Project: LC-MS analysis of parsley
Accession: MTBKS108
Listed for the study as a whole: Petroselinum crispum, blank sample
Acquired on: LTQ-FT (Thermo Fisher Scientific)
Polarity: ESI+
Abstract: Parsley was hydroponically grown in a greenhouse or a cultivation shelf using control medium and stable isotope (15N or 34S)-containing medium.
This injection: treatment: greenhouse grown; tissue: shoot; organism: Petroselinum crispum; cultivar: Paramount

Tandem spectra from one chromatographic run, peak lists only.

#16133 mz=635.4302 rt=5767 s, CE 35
331.2357 (Intensität 18)
399.0730 (Intensität 20)
421.3245 (Intensität 19)
441.3835 (Intensität 24)
494.3073 (Intensität 37)
575.4372 (Intensität 31)
577.4089 (Intensität 19)
591.2205 (Intensität 19)
617.4447 (Intensität 100)
618.3358 (Intensität 39)

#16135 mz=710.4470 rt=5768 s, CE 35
377.4028 (Intensität 9)
513.3085 (Intensität 16)
557.5408 (Intensität 9)
580.1235 (Intensität 15)
597.5419 (Intensität 100)
598.6237 (Intensität 34)
664.4793 (Intensität 10)
675.1929 (Intensität 8)
691.3721 (Intensität 11)
692.5797 (Intensität 15)

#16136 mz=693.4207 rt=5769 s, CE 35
519.1572 (Intensität 82)
520.5184 (Intensität 32)
521.4529 (Intensität 59)
563.0480 (Intensität 39)
593.3256 (Intensität 30)
615.5533 (Intensität 34)
633.4268 (Intensität 27)
657.5400 (Intensität 50)
674.4048 (Intensität 33)
675.4175 (Intensität 100)

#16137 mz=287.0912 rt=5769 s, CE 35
200.9740 (Intensität 2)
202.9503 (Intensität 100)
215.1363 (Intensität 1)

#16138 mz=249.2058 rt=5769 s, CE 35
100.8861 (Intensität 5)
114.9336 (Intensität 30)
117.0032 (Intensität 13)
173.0120 (Intensität 100)
174.8658 (Intensität 9)
189.2242 (Intensität 3)
191.0598 (Intensität 4)
193.0424 (Intensität 3)
231.1542 (Intensität 14)
234.1472 (Intensität 5)

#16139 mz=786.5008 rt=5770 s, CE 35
489.4044 (Intensität 100)
539.3576 (Intensität 12)
557.2545 (Intensität 50)
575.3793 (Intensität 24)
632.8543 (Intensität 15)
633.5163 (Intensität 15)
647.1164 (Intensität 16)
696.3355 (Intensität 14)
750.0798 (Intensität 17)
768.4742 (Intensität 14)

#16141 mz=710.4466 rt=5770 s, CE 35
513.4172 (Intensität 13)
556.3342 (Intensität 12)
597.4885 (Intensität 65)
598.6110 (Intensität 100)
622.5284 (Intensität 12)
635.4194 (Intensität 13)
664.5701 (Intensität 19)
674.6008 (Intensität 12)
691.3911 (Intensität 20)
692.6570 (Intensität 20)

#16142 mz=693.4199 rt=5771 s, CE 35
395.2328 (Intensität 22)
477.1675 (Intensität 24)
491.5828 (Intensität 22)
519.5919 (Intensität 55)
521.2121 (Intensität 63)
531.3355 (Intensität 29)
593.4036 (Intensität 23)
605.4032 (Intensität 42)
633.2834 (Intensität 35)
675.2841 (Intensität 100)

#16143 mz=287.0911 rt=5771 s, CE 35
200.9958 (Intensität 2)
202.9844 (Intensität 100)
215.0125 (Intensität 1)
219.0202 (Intensität 1)

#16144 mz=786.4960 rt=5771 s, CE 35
335.2197 (Intensität 12)
447.3726 (Intensität 10)
489.4078 (Intensität 100)
507.3355 (Intensität 14)
539.4911 (Intensität 15)
557.4356 (Intensität 42)
575.3432 (Intensität 26)
633.5690 (Intensität 17)
750.4183 (Intensität 22)
768.4841 (Intensität 15)

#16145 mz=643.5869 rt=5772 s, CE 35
423.1904 (Intensität 20)
427.2232 (Intensität 16)
455.1405 (Intensität 25)
460.6692 (Intensität 17)
497.2323 (Intensität 18)
555.3224 (Intensität 19)
579.1606 (Intensität 17)
584.5330 (Intensität 17)
599.3708 (Intensität 22)
625.4333 (Intensität 100)

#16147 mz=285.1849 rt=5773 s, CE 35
116.9858 (Intensität 20)
131.0457 (Intensität 21)
145.0265 (Intensität 100)
149.0157 (Intensität 36)
155.0732 (Intensität 17)
157.0254 (Intensität 24)
159.1524 (Intensität 31)
183.0314 (Intensität 19)
243.2227 (Intensität 48)
267.2542 (Intensität 16)

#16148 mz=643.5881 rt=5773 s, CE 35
355.0405 (Intensität 23)
453.4266 (Intensität 20)
471.0081 (Intensität 16)
555.3044 (Intensität 19)
583.1252 (Intensität 33)
584.4196 (Intensität 17)
585.1396 (Intensität 18)
607.6806 (Intensität 21)
609.4439 (Intensität 18)
625.5284 (Intensität 100)

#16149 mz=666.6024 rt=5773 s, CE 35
229.2124 (Intensität 19)
287.0706 (Intensität 18)
327.1894 (Intensität 28)
590.4678 (Intensität 21)
605.6638 (Intensität 15)
606.3195 (Intensität 13)
630.1789 (Intensität 15)
631.2176 (Intensität 19)
648.4589 (Intensität 100)
649.4077 (Intensität 35)

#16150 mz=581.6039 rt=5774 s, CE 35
221.0875 (Intensität 31)
449.2360 (Intensität 29)
477.3270 (Intensität 26)
521.2813 (Intensität 95)
523.4865 (Intensität 33)
537.2927 (Intensität 28)
545.4679 (Intensität 39)
549.3711 (Intensität 31)
563.3570 (Intensität 100)
564.4138 (Intensität 27)

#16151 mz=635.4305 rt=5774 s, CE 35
447.1078 (Intensität 10)
463.4547 (Intensität 15)
493.3049 (Intensität 12)
494.3707 (Intensität 83)
547.2862 (Intensität 12)
567.9050 (Intensität 10)
599.6703 (Intensität 11)
616.8602 (Intensität 29)
617.5903 (Intensität 100)
618.6409 (Intensität 10)

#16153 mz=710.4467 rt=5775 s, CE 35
424.8446 (Intensität 23)
455.2421 (Intensität 18)
495.1718 (Intensität 19)
497.4798 (Intensität 33)
511.4503 (Intensität 20)
527.9279 (Intensität 21)
545.4904 (Intensität 23)
599.5822 (Intensität 100)
637.1514 (Intensität 24)
693.3164 (Intensität 97)

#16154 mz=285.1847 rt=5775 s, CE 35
116.8758 (Intensität 23)
131.0121 (Intensität 16)
144.9849 (Intensität 100)
149.0223 (Intensität 45)
157.0364 (Intensität 30)
159.1180 (Intensität 36)
183.1358 (Intensität 23)
201.0801 (Intensität 16)
243.1151 (Intensität 47)
267.1379 (Intensität 30)

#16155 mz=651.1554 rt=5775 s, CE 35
271.0438 (Intensität 100)
272.1373 (Intensität 70)
434.0273 (Intensität 6)
476.1385 (Intensität 6)
519.2419 (Intensität 45)
520.1838 (Intensität 78)
566.0504 (Intensität 6)
591.2455 (Intensität 4)
633.4119 (Intensität 11)
634.4908 (Intensität 6)

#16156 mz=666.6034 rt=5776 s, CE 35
490.3690 (Intensität 19)
579.6777 (Intensität 21)
581.4626 (Intensität 22)
592.3799 (Intensität 12)
606.2394 (Intensität 31)
607.1870 (Intensität 25)
610.4477 (Intensität 20)
631.2397 (Intensität 26)
648.6279 (Intensität 100)
649.5598 (Intensität 35)

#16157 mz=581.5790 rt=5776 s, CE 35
287.1528 (Intensität 25)
349.1373 (Intensität 20)
409.3302 (Intensität 17)
465.1857 (Intensität 34)
521.2617 (Intensität 52)
523.3876 (Intensität 29)
537.4382 (Intensität 23)
544.9953 (Intensität 29)
563.2944 (Intensität 100)
564.1738 (Intensität 34)

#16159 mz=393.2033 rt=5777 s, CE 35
190.2107 (Intensität 6)
203.0892 (Intensität 5)
226.1292 (Intensität 11)
295.1990 (Intensität 6)
335.1729 (Intensität 8)
351.3517 (Intensität 6)
365.2539 (Intensität 4)
374.4041 (Intensität 7)
375.3119 (Intensität 45)
378.2862 (Intensität 100)

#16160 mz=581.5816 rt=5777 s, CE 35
287.1370 (Intensität 25)
371.0746 (Intensität 16)
381.2704 (Intensität 15)
409.3222 (Intensität 21)
435.3091 (Intensität 14)
447.2958 (Intensität 33)
465.3003 (Intensität 15)
521.3891 (Intensität 55)
523.3947 (Intensität 22)
563.4178 (Intensität 100)

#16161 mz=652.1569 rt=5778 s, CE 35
271.0724 (Intensität 96)
272.1338 (Intensität 99)
314.1849 (Intensität 5)
475.1092 (Intensität 5)
519.1068 (Intensität 26)
520.0990 (Intensität 100)
566.2083 (Intensität 11)
591.6339 (Intensität 8)
633.4455 (Intensität 20)
634.3463 (Intensität 7)

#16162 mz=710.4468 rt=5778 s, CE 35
437.5269 (Intensität 22)
460.5333 (Intensität 16)
489.0339 (Intensität 27)
598.6899 (Intensität 34)
599.6512 (Intensität 100)
609.4890 (Intensität 22)
664.8253 (Intensität 17)
667.3491 (Intensität 21)
676.7161 (Intensität 25)
693.2277 (Intensität 69)

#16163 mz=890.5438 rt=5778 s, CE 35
295.0972 (Intensität 19)
413.1621 (Intensität 17)
449.5337 (Intensität 30)
482.4099 (Intensität 18)
531.5116 (Intensität 100)
652.2962 (Intensität 23)
675.2233 (Intensität 76)
693.4937 (Intensität 22)
813.3691 (Intensität 23)
846.5340 (Intensität 17)

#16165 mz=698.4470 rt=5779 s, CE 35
307.3624 (Intensität 3)
409.1603 (Intensität 5)
427.3483 (Intensität 3)
482.8232 (Intensität 3)
501.4105 (Intensität 100)
519.2121 (Intensität 3)
645.4254 (Intensität 39)
663.2372 (Intensität 12)
679.6424 (Intensität 3)
680.6629 (Intensität 5)

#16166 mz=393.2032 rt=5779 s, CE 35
190.0999 (Intensität 5)
226.1518 (Intensität 13)
309.1663 (Intensität 6)
333.1493 (Intensität 8)
335.2091 (Intensität 13)
349.2110 (Intensität 9)
365.2851 (Intensität 6)
374.6604 (Intensität 9)
375.3450 (Intensität 44)
378.2172 (Intensität 100)

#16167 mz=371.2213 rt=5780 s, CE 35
118.9394 (Intensität 4)
194.0740 (Intensität 5)
241.0456 (Intensität 4)
283.3287 (Intensität 15)
284.3438 (Intensität 4)
312.2366 (Intensität 4)
326.0954 (Intensität 5)
354.3398 (Intensität 100)
355.0415 (Intensität 4)
356.0788 (Intensität 11)

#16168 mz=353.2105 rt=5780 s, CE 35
163.1965 (Intensität 25)
203.1796 (Intensität 86)
215.1762 (Intensität 16)
253.1990 (Intensität 48)
255.0854 (Intensität 100)
269.1761 (Intensität 28)
271.1830 (Intensität 24)
279.0456 (Intensität 23)
295.2079 (Intensität 19)
335.2676 (Intensität 69)

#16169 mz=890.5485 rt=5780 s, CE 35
531.5626 (Intensität 100)
532.4351 (Intensität 32)
554.6481 (Intensität 25)
657.3956 (Intensität 22)
675.4238 (Intensität 65)
740.5604 (Intensität 29)
783.2236 (Intensität 42)
800.0833 (Intensität 17)
829.6793 (Intensität 19)
830.8901 (Intensität 18)

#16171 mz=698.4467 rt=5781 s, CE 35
307.1345 (Intensität 4)
483.4236 (Intensität 7)
501.4049 (Intensität 100)
518.7551 (Intensität 3)
519.4912 (Intensität 3)
627.3329 (Intensität 5)
645.3683 (Intensität 30)
662.7163 (Intensität 3)
663.3998 (Intensität 13)
680.4370 (Intensität 8)

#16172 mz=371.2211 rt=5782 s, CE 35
111.0381 (Intensität 7)
183.0736 (Intensität 4)
258.0693 (Intensität 8)
311.2643 (Intensität 5)
323.0314 (Intensität 4)
328.3934 (Intensität 4)
342.2935 (Intensität 7)
354.2673 (Intensität 100)
355.1653 (Intensität 14)
355.8320 (Intensität 18)

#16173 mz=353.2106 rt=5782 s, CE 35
163.0712 (Intensität 16)
203.1795 (Intensität 100)
253.1254 (Intensität 44)
255.0829 (Intensität 91)
269.1765 (Intensität 42)
271.2621 (Intensität 21)
279.2280 (Intensität 22)
293.2100 (Intensität 15)
297.1230 (Intensität 24)
335.3430 (Intensität 70)

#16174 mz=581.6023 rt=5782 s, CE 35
287.1030 (Intensität 31)
323.1471 (Intensität 26)
397.4481 (Intensität 32)
407.1234 (Intensität 71)
507.1850 (Intensität 50)
520.9089 (Intensität 36)
521.5776 (Intensität 63)
535.1667 (Intensität 36)
563.3799 (Intensität 100)
564.3071 (Intensität 54)

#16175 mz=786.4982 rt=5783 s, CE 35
286.9241 (Intensität 100)
335.2715 (Intensität 18)
472.4367 (Intensität 18)
489.2926 (Intensität 38)
490.2715 (Intensität 72)
545.3760 (Intensität 19)
558.6373 (Intensität 56)
634.4169 (Intensität 29)
769.4616 (Intensität 51)
771.6495 (Intensität 19)

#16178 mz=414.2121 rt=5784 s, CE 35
280.9825 (Intensität 24)
309.0611 (Intensität 25)
322.9328 (Intensität 28)
337.3745 (Intensität 24)
368.2484 (Intensität 27)
371.9563 (Intensität 35)
383.0663 (Intensität 36)
395.2029 (Intensität 18)
396.4008 (Intensität 100)
397.4887 (Intensität 24)

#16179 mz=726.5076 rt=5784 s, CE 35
509.3705 (Intensität 13)
530.8741 (Intensität 15)
597.5008 (Intensität 100)
608.2307 (Intensität 12)
631.0096 (Intensität 21)
666.4465 (Intensität 19)
691.1489 (Intensität 14)
707.7522 (Intensität 11)
708.6282 (Intensität 70)
709.4843 (Intensität 11)

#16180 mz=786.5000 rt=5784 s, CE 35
287.1746 (Intensität 95)
334.9737 (Intensität 23)
471.3321 (Intensität 26)
489.4608 (Intensität 94)
490.4673 (Intensität 100)
540.4136 (Intensität 17)
558.3049 (Intensität 57)
634.4621 (Intensität 34)
750.9962 (Intensität 20)
769.2098 (Intensität 48)

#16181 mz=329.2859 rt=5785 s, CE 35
137.0046 (Intensität 5)
153.0012 (Intensität 5)
181.0578 (Intensität 6)
182.9691 (Intensität 9)
239.1930 (Intensität 4)
251.0169 (Intensität 8)
253.0056 (Intensität 14)
255.1712 (Intensität 17)
283.3237 (Intensität 8)
311.2111 (Intensität 100)

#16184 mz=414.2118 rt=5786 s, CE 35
183.0608 (Intensität 38)
225.1639 (Intensität 38)
244.1385 (Intensität 53)
253.1115 (Intensität 35)
280.0271 (Intensität 55)
292.3510 (Intensität 43)
316.0155 (Intensität 61)
340.0990 (Intensität 63)
367.9909 (Intensität 100)
378.1437 (Intensität 35)

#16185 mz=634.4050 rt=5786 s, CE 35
360.2407 (Intensität 3)
378.2634 (Intensität 3)
462.2963 (Intensität 1)
493.4696 (Intensität 100)
531.6043 (Intensität 1)
536.3950 (Intensität 2)
574.4008 (Intensität 2)
598.1817 (Intensität 1)
616.3925 (Intensität 83)
617.4334 (Intensität 5)

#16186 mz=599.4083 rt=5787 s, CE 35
221.1991 (Intensität 19)
315.1660 (Intensität 15)
335.2590 (Intensität 19)
387.2316 (Intensität 15)
411.3487 (Intensität 14)
507.3112 (Intensität 19)
525.4344 (Intensität 31)
543.5409 (Intensität 16)
581.3238 (Intensität 100)
582.4221 (Intensität 15)

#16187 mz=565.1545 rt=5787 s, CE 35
271.1088 (Intensität 100)
309.2794 (Intensität 3)
365.2000 (Intensität 2)
402.9921 (Intensität 5)
433.0352 (Intensität 46)
504.3873 (Intensität 2)
505.3312 (Intensität 3)
506.8044 (Intensität 2)
546.2723 (Intensität 2)
547.4140 (Intensität 9)

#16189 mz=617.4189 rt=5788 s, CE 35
208.9297 (Intensität 13)
348.3356 (Intensität 11)
349.3338 (Intensität 12)
356.3619 (Intensität 12)
373.3831 (Intensität 11)
560.4323 (Intensität 37)
574.6491 (Intensität 14)
582.5112 (Intensität 51)
599.6801 (Intensität 49)
600.5903 (Intensität 100)

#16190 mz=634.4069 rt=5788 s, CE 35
224.1187 (Intensität 2)
360.1779 (Intensität 2)
378.3433 (Intensität 2)
493.3827 (Intensität 100)
535.9313 (Intensität 1)
536.7175 (Intensität 3)
574.4698 (Intensität 2)
598.5573 (Intensität 2)
616.4280 (Intensität 98)
617.2020 (Intensität 6)

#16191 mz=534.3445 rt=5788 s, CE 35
341.3495 (Intensität 49)
346.1528 (Intensität 40)
402.3544 (Intensität 46)
431.5071 (Intensität 46)
446.2783 (Intensität 46)
475.1891 (Intensität 40)
476.3738 (Intensität 86)
477.3190 (Intensität 68)
515.7073 (Intensität 100)
516.4325 (Intensität 75)

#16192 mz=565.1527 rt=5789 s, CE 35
271.0462 (Intensität 100)
309.1902 (Intensität 2)
403.4039 (Intensität 5)
433.0903 (Intensität 49)
491.4258 (Intensität 2)
505.2792 (Intensität 4)
507.1563 (Intensität 2)
528.7227 (Intensität 1)
546.4699 (Intensität 5)
547.3832 (Intensität 3)

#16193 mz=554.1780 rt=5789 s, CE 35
365.2281 (Intensität 23)
371.0204 (Intensität 23)
465.4125 (Intensität 27)
479.2946 (Intensität 27)
480.2440 (Intensität 25)
493.3849 (Intensität 60)
495.4446 (Intensität 27)
535.4131 (Intensität 100)
536.4238 (Intensität 41)
537.2753 (Intensität 37)

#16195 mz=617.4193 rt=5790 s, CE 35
345.1985 (Intensität 11)
365.2514 (Intensität 11)
392.3959 (Intensität 6)
398.3612 (Intensität 7)
429.3672 (Intensität 7)
564.8112 (Intensität 9)
574.3206 (Intensität 7)
582.4745 (Intensität 27)
583.2736 (Intensität 7)
600.3553 (Intensität 100)

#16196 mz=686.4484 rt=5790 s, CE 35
382.9266 (Intensität 19)
431.2680 (Intensität 17)
472.4013 (Intensität 15)
490.3323 (Intensität 100)
508.3120 (Intensität 14)
595.3596 (Intensität 12)
629.4753 (Intensität 12)
652.3451 (Intensität 18)
669.0984 (Intensität 44)
670.4730 (Intensität 16)

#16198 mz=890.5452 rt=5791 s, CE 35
325.2801 (Intensität 48)
355.3661 (Intensität 48)
531.4295 (Intensität 64)
532.4787 (Intensität 100)
675.6313 (Intensität 79)
676.4841 (Intensität 75)
681.2399 (Intensität 60)
710.4954 (Intensität 48)
817.3774 (Intensität 49)
873.5770 (Intensität 93)

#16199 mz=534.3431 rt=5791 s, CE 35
307.3238 (Intensität 38)
404.3658 (Intensität 28)
432.4475 (Intensität 28)
447.4214 (Intensität 25)
472.4802 (Intensität 20)
476.4333 (Intensität 28)
485.0495 (Intensität 20)
490.3661 (Intensität 23)
516.4917 (Intensität 100)
517.3930 (Intensität 41)

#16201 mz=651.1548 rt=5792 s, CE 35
271.0280 (Intensität 100)
403.1846 (Intensität 2)
433.0800 (Intensität 6)
475.1855 (Intensität 4)
501.0732 (Intensität 2)
519.0622 (Intensität 63)
565.0913 (Intensität 7)
607.3290 (Intensität 1)
632.7590 (Intensität 3)
633.5668 (Intensität 1)

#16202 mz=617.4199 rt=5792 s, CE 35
225.0054 (Intensität 10)
355.2797 (Intensität 7)
365.2100 (Intensität 7)
375.3353 (Intensität 6)
419.4078 (Intensität 7)
517.5063 (Intensität 8)
557.3946 (Intensität 14)
559.4874 (Intensität 13)
581.4742 (Intensität 30)
599.4583 (Intensität 100)

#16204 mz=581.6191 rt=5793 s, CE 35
321.2423 (Intensität 16)
363.3843 (Intensität 18)
381.3090 (Intensität 22)
403.4015 (Intensität 18)
407.2529 (Intensität 20)
451.3537 (Intensität 23)
493.2574 (Intensität 20)
521.4086 (Intensität 36)
537.4438 (Intensität 18)
563.4230 (Intensität 100)

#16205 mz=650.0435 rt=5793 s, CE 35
270.9839 (Intensität 34)
311.2129 (Intensität 26)
417.3383 (Intensität 22)
561.0562 (Intensität 27)
587.7364 (Intensität 22)
589.4727 (Intensität 48)
591.4627 (Intensität 25)
593.6453 (Intensität 24)
631.4661 (Intensität 100)
632.5886 (Intensität 23)

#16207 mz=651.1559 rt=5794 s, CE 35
271.0086 (Intensität 100)
312.8902 (Intensität 1)
403.1512 (Intensität 2)
433.0724 (Intensität 5)
475.1542 (Intensität 4)
519.0956 (Intensität 58)
565.1108 (Intensität 6)
591.3739 (Intensität 1)
632.3840 (Intensität 2)
633.2792 (Intensität 2)

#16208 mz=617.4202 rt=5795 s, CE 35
263.2108 (Intensität 8)
287.1661 (Intensität 7)
363.8003 (Intensität 7)
364.4020 (Intensität 8)
377.2294 (Intensität 15)
431.3537 (Intensität 19)
557.5159 (Intensität 8)
559.3914 (Intensität 22)
581.4659 (Intensität 13)
599.3294 (Intensität 100)

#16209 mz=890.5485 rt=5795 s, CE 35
519.0624 (Intensität 65)
657.9088 (Intensität 53)
676.2330 (Intensität 88)
677.5236 (Intensität 48)
681.5744 (Intensität 48)
829.4587 (Intensität 45)
831.4164 (Intensität 44)
833.6364 (Intensität 100)
837.9037 (Intensität 60)
873.1069 (Intensität 86)
